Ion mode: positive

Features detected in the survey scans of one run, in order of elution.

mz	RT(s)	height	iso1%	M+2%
512.507	1036	5.6e1	36	-
1347.875	1036	5.0e1	-	-
701.663	1036	4.9e1	-	-
498.500	1036	4.6e1	-	-
731.486	1036	4.2e1	-	-
506.468	1036	3.8e1	-	-
571.480	1036	3.4e1	-	-
754.426	1036	3.1e1	-	-
841.768	1036	1.5e1	-	-
701.403	1037	6.8e1	55	-
736.521	1037	6.4e1	-	-
704.689	1037	5.8e1	-	-
777.529	1037	4.3e1	-	-
355.281	1037	3.2e1	-	-
519.461	1037	2.9e1	-	-
834.718	1037	1.7e1	-	-
702.855	1037	6.6e1	-	-
728.692	1037	4.4e1	-	-
487.357	1037	4.2e1	-	-
482.453	1037	3.9e1	-	-
441.296	1037	3.2e1	-	-
243.938	1037	2.5e1	-	-
599.635	1037	1.8e1	-	-
680.693	1038	6.7e1	-	-
553.546	1038	6.7e1	-	-
634.871	1038	6.0e1	-	-
689.660	1038	5.8e1	-	-
615.552	1038	5.1e1	-	-
542.563	1038	3.8e1	-	-
146.982	1038	3.8e1	-	-
468.450	1038	2.9e1	-	-
102.089	1038	1.8e1	-	-
572.517	1038	5.4e1	-	-
641.558	1038	4.4e1	-	-
727.674	1038	3.4e1	-	-
605.900	1038	3.2e1	-	-
530.462	1038	3.0e1	-	-
729.706	1038	3.0e1	-	-
527.528	1038	2.9e1	-	-
472.479	1038	1.8e1	-	-
647.624	1039	6.8e1	-	-
770.850	1039	6.1e1	-	-
730.700	1039	4.2e1	-	-
575.399	1039	3.2e1	-	-
667.687	1039	2.9e1	-	-
1006.740	1039	2.1e1	-	-
665.660	1039	5.7e1	-	-
547.493	1039	4.9e1	-	-
443.327	1039	4.8e1	-	-
732.695	1039	4.6e1	-	-
492.438	1039	3.7e1	-	-
533.482	1039	3.3e1	-	-
652.549	1039	2.8e1	-	-
571.603	1039	1.5e1	-	-
560.502	1040	6.5e1	-	-
553.536	1040	6.1e1	-	-
634.862	1040	5.9e1	-	-
714.676	1040	5.8e1	-	-
698.633	1040	5.7e1	-	-
597.606	1040	5.2e1	-	-
535.501	1040	4.6e1	-	-
406.330	1040	4.5e1	-	-
746.721	1040	4.3e1	-	-
651.849	1040	1.6e1	-	-
643.571	1040	6.7e1	-	-
708.712	1040	4.3e1	-	-
974.785	1040	3.0e1	-	-
447.902	1040	3.0e1	-	-
938.770	1040	2.7e1	-	-
754.708	1040	2.5e1	-	-
809.847	1040	2.4e1	-	-
495.463	1040	2.0e1	-	-
700.660	1041	6.0e1	-	-
520.479	1041	5.6e1	-	-
703.671	1041	4.5e1	-	-
699.621	1041	4.5e1	-	-
802.776	1041	4.3e1	-	-
599.505	1041	3.4e1	-	-
355.275	1041	3.3e1	-	-
733.728	1041	3.1e1	-	-
530.836	1041	2.3e1	-	-
464.427	1041	2.1e1	-	-
639.641	1041	6.1e1	-	-
643.585	1041	5.6e1	-	-
838.825	1041	5.0e1	-	-
511.500	1041	4.2e1	-	-
525.508	1041	4.2e1	-	-
694.722	1041	4.1e1	-	-
469.926	1041	3.6e1	-	-
504.440	1041	2.9e1	-	-
516.439	1041	2.3e1	-	-
689.650	1042	5.3e1	-	-
726.691	1042	3.1e1	-	-
498.893	1042	6.4e1	-	-
572.507	1042	5.0e1	-	-
518.459	1042	3.6e1	-	-
338.336	1042	3.5e1	-	-
129.985	1042	3.4e1	-	-
514.528	1042	3.3e1	-	-
841.777	1042	2.0e1	-	-
524.505	1043	7.0e1	-	-
583.577	1043	4.4e1	-	-
492.446	1043	3.2e1	-	-
414.275	1043	1.7e1	-	-
629.573	1043	5.1e1	-	-
701.668	1043	4.6e1	-	-
740.687	1043	4.0e1	-	-
684.196	1043	2.8e1	-	-
877.822	1043	2.4e1	-	-
515.427	1043	2.0e1	-	-
102.127	1043	1.8e1	-	-
407.333	1043	1.8e1	-	-
532.475	1044	5.4e1	-	-
697.652	1044	3.8e1	-	-
710.661	1044	3.8e1	-	-
683.618	1044	5.2e1	-	-
726.675	1044	3.9e1	-	-
495.470	1044	3.0e1	-	-
651.878	1044	2.1e1	-	-
107.970	1044	1.7e1	-	-
600.535	1045	6.6e1	-	-
670.617	1045	6.2e1	-	-
714.669	1045	5.3e1	-	-
558.494	1045	4.4e1	-	-
525.498	1045	4.2e1	-	-
541.543	1045	3.5e1	-	-
740.669	1045	3.1e1	-	-
413.261	1045	5.2e1	-	-
569.577	1045	4.6e1	-	-
705.696	1045	3.9e1	-	-
462.840	1045	1.6e1	-	-
603.551	1046	6.9e1	-	-
589.541	1046	6.1e1	-	-
393.290	1046	2.9e1	-	-
974.811	1046	2.8e1	-	-
694.489	1046	6.2e1	-	-
615.548	1046	6.2e1	-	-
522.488	1046	6.0e1	-	-
447.900	1046	2.5e1	-	-
785.704	1046	1.7e1	-	-
462.398	1046	1.2e1	-	-
553.534	1047	6.1e1	-	-
698.639	1047	5.9e1	-	-
570.590	1047	5.1e1	-	-
530.843	1047	2.6e1	-	-
605.894	1047	2.5e1	-	-
529.441	1047	2.5e1	-	-
555.571	1047	4.5e1	-	-
713.647	1047	3.4e1	-	-
521.467	1047	3.2e1	-	-
709.684	1047	3.2e1	-	-
1042.800	1047	1.9e1	-	-
700.657	1048	6.7e1	-	-
706.701	1048	6.1e1	-	-
504.438	1048	3.7e1	-	-
537.914	1048	2.4e1	-	-
659.615	1048	7.0e1	-	-
611.622	1048	6.4e1	-	-
512.507	1048	6.2e1	-	-
770.824	1048	6.2e1	-	-
520.476	1048	5.0e1	-	-
742.488	1048	4.9e1	-	-
653.668	1048	4.0e1	-	-
511.506	1048	3.0e1	-	-
673.876	1048	2.8e1	-	-
497.488	1048	2.6e1	-	-
684.629	1049	6.7e1	-	-
694.690	1049	5.8e1	-	-
545.468	1049	4.5e1	-	-
533.486	1049	4.2e1	-	-
655.569	1049	3.8e1	-	-
707.480	1049	1.5e1	-	-
107.966	1049	1.4e1	-	-
551.520	1049	6.2e1	-	-
687.640	1049	5.7e1	-	-
615.563	1049	5.5e1	-	-
601.532	1049	5.4e1	-	-
572.499	1049	4.5e1	-	-
514.529	1049	3.6e1	-	-
756.711	1049	3.6e1	-	-
507.467	1049	2.6e1	-	-
490.420	1049	2.2e1	-	-
549.502	1050	6.1e1	-	-
508.477	1050	5.2e1	-	-
689.662	1050	5.1e1	-	-
587.522	1050	4.8e1	-	-
482.461	1050	3.4e1	-	-
466.433	1050	2.1e1	-	-
702.669	1050	6.9e1	-	-
586.530	1050	6.0e1	-	-
561.503	1050	5.4e1	-	-
525.513	1050	4.5e1	-	-
802.768	1050	4.1e1	-	-
521.478	1050	3.9e1	-	-
945.816	1050	2.2e1	-	-
804.779	1050	1.4e1	-	-
553.543	1051	6.6e1	-	-
561.508	1051	5.0e1	-	-
496.485	1051	4.9e1	-	-
754.701	1051	3.3e1	-	-
738.674	1051	3.2e1	-	-
143.066	1051	2.0e1	-	-
655.588	1051	4.6e1	-	-
544.476	1051	4.1e1	-	-
612.527	1051	3.6e1	-	-
543.455	1051	2.7e1	-	-
682.625	1052	6.3e1	-	-
575.520	1052	5.9e1	-	-
546.493	1052	5.4e1	-	-
675.651	1052	4.9e1	-	-
626.557	1052	4.9e1	-	-
744.695	1052	4.5e1	-	-
492.450	1052	3.6e1	-	-
740.663	1052	2.6e1	-	-
341.258	1052	2.5e1	-	-
393.299	1052	2.3e1	-	-
510.491	1052	6.8e1	-	-
115.087	1052	6.5e1	-	-
681.634	1052	5.2e1	-	-
730.689	1052	4.9e1	-	-
599.529	1052	4.4e1	-	-
494.463	1052	4.1e1	-	-
518.452	1052	3.7e1	-	-
584.498	1052	2.7e1	-	-
486.496	1052	1.8e1	-	-
704.685	1053	6.3e1	-	-
654.580	1053	6.2e1	-	-
634.866	1053	5.9e1	-	-
569.570	1053	5.4e1	-	-
557.472	1053	4.9e1	-	-
583.592	1053	4.9e1	-	-
338.338	1053	2.8e1	-	-
357.256	1053	1.6e1	-	-
574.518	1053	7.0e1	-	-
689.645	1053	4.7e1	-	-
726.671	1053	3.9e1	-	-
559.491	1053	3.7e1	-	-
766.695	1053	2.6e1	-	-
664.467	1053	2.2e1	-	-
716.687	1054	6.6e1	-	-
547.485	1054	5.4e1	-	-
584.604	1054	4.9e1	-	-
542.546	1054	4.6e1	-	-
537.515	1054	4.5e1	-	-
545.481	1054	3.8e1	-	-
511.486	1054	3.7e1	-	-
575.392	1054	2.8e1	-	-
495.477	1054	2.4e1	-	-
600.546	1054	6.7e1	-	-
659.622	1054	6.2e1	-	-
663.650	1054	6.1e1	-	-
421.337	1054	5.4e1	-	-
611.619	1054	4.7e1	-	-
498.498	1054	3.9e1	-	-
507.446	1054	2.9e1	-	-
647.607	1055	7.0e1	-	-
555.556	1055	3.9e1	-	-
713.642	1055	3.7e1	-	-
686.436	1055	3.6e1	-	-
186.147	1055	2.1e1	-	-
157.082	1055	5.6e1	-	-
671.598	1055	5.1e1	-	-
452.415	1055	1.9e1	-	-
633.594	1056	6.9e1	-	-
102.128	1056	5.6e1	-	-
447.902	1056	3.9e1	-	-
683.623	1056	3.8e1	-	-
715.687	1056	3.3e1	-	-
653.657	1056	3.0e1	-	-
509.477	1056	2.1e1	-	-
657.594	1056	5.8e1	-	-
641.585	1056	4.6e1	-	-
583.876	1056	2.7e1	-	-
530.452	1056	2.2e1	-	-
536.501	1057	7.0e1	-	-
787.826	1057	3.1e1	-	-
243.935	1057	2.5e1	-	-
505.447	1057	2.1e1	-	-
480.446	1057	2.1e1	-	-
677.670	1057	4.9e1	-	-
401.941	1057	3.3e1	-	-
431.907	1057	2.4e1	-	-
762.809	1057	2.2e1	-	-
469.924	1058	5.1e1	-	-
532.484	1058	4.0e1	-	-
713.668	1058	3.0e1	-	-
294.942	1058	2.3e1	-	-
802.780	1058	6.6e1	-	-
1110.779	1058	5.7e1	-	-
1178.761	1058	4.6e1	-	-
760.762	1058	3.9e1	-	-
1142.724	1058	3.3e1	-	-
923.785	1058	3.0e1	-	-
1076.778	1058	2.4e1	-	-
635.864	1058	2.1e1	-	-
513.514	1058	2.0e1	-	-
600.542	1059	6.2e1	-	-
551.533	1059	6.1e1	-	-
589.540	1059	5.4e1	-	-
555.544	1059	3.8e1	-	-
605.901	1059	3.5e1	-	-
855.810	1059	3.1e1	-	-
143.067	1059	1.9e1	-	-
870.765	1059	5.0e1	-	-
730.706	1059	4.3e1	-	-
741.859	1059	4.2e1	-	-
699.648	1059	4.2e1	-	-
406.326	1059	3.9e1	-	-
521.473	1059	3.5e1	-	-
537.907	1059	2.8e1	-	-
962.801	1059	1.5e1	-	-
567.551	1060	5.6e1	-	-
157.083	1060	4.8e1	-	-
587.515	1060	4.8e1	-	-
469.919	1060	4.7e1	-	-
601.523	1060	4.7e1	-	-
518.470	1060	3.6e1	-	-
639.543	1060	3.0e1	-	-
447.892	1060	2.9e1	-	-
514.526	1060	2.7e1	-	-
1210.708	1060	2.6e1	-	-
1278.696	1060	2.6e1	-	-
507.463	1060	2.5e1	-	-
527.538	1060	2.3e1	-	-
454.440	1060	1.2e1	-	-
614.553	1060	6.2e1	-	-
530.830	1060	2.8e1	-	-
1127.770	1060	1.8e1	-	-
922.792	1060	1.7e1	-	-
706.697	1061	5.7e1	-	-
484.478	1061	3.8e1	-	-
708.485	1061	3.6e1	-	-
518.458	1061	3.4e1	-	-
711.643	1061	3.3e1	-	-
530.469	1061	1.8e1	-	-
145.981	1061	1.7e1	-	-
721.584	1061	5.9e1	-	-
553.542	1061	5.7e1	-	-
1074.741	1061	2.9e1	-	-
763.506	1061	2.6e1	-	-
547.491	1062	4.1e1	-	-
509.480	1062	3.0e1	-	-
768.744	1062	2.7e1	-	-
666.669	1062	6.4e1	-	-
611.619	1062	5.3e1	-	-
671.604	1062	5.3e1	-	-
732.728	1062	4.7e1	-	-
682.602	1062	4.6e1	-	-
742.703	1062	4.5e1	-	-
598.509	1062	3.2e1	-	-
704.687	1063	6.3e1	-	-
643.573	1063	6.3e1	-	-
641.579	1063	5.4e1	-	-
401.928	1063	3.4e1	-	-
551.520	1063	6.4e1	-	-
513.508	1063	2.6e1	-	-
677.656	1064	6.5e1	-	-
642.593	1064	6.3e1	-	-
698.636	1064	5.2e1	-	-
508.482	1064	5.0e1	-	-
738.674	1064	3.3e1	-	-
393.297	1064	2.1e1	-	-
1081.796	1064	2.0e1	-	-
490.425	1064	1.9e1	-	-
477.407	1064	1.7e1	-	-
565.536	1064	7.0e1	-	-
670.608	1064	6.9e1	-	-
686.650	1064	6.7e1	-	-
586.527	1064	5.6e1	-	-
537.511	1064	5.0e1	-	-
687.637	1064	4.6e1	-	-
571.477	1064	4.5e1	-	-
712.662	1064	4.1e1	73	-
544.475	1064	3.9e1	-	-
938.761	1064	2.8e1	-	-
543.451	1064	2.0e1	-	-
629.559	1065	6.8e1	-	-
560.506	1065	6.4e1	-	-
512.507	1065	5.7e1	-	-
720.717	1065	5.0e1	-	-
613.541	1065	4.8e1	-	-
573.503	1065	4.5e1	-	-
681.693	1065	3.6e1	-	-
760.736	1065	3.4e1	-	-
739.671	1065	3.0e1	-	-
527.526	1065	2.8e1	-	-
447.902	1065	2.7e1	-	-
505.442	1065	2.5e1	-	-
1278.684	1065	1.4e1	-	-
549.501	1065	6.8e1	-	-
673.628	1065	6.7e1	-	-
684.630	1065	6.6e1	-	-
615.543	1065	5.8e1	-	-
539.521	1065	5.3e1	-	-
685.626	1065	5.3e1	-	-
730.686	1065	5.1e1	-	-
572.508	1065	5.1e1	-	-
503.432	1065	2.4e1	-	-
478.416	1065	1.9e1	-	-
642.581	1066	7.0e1	-	-
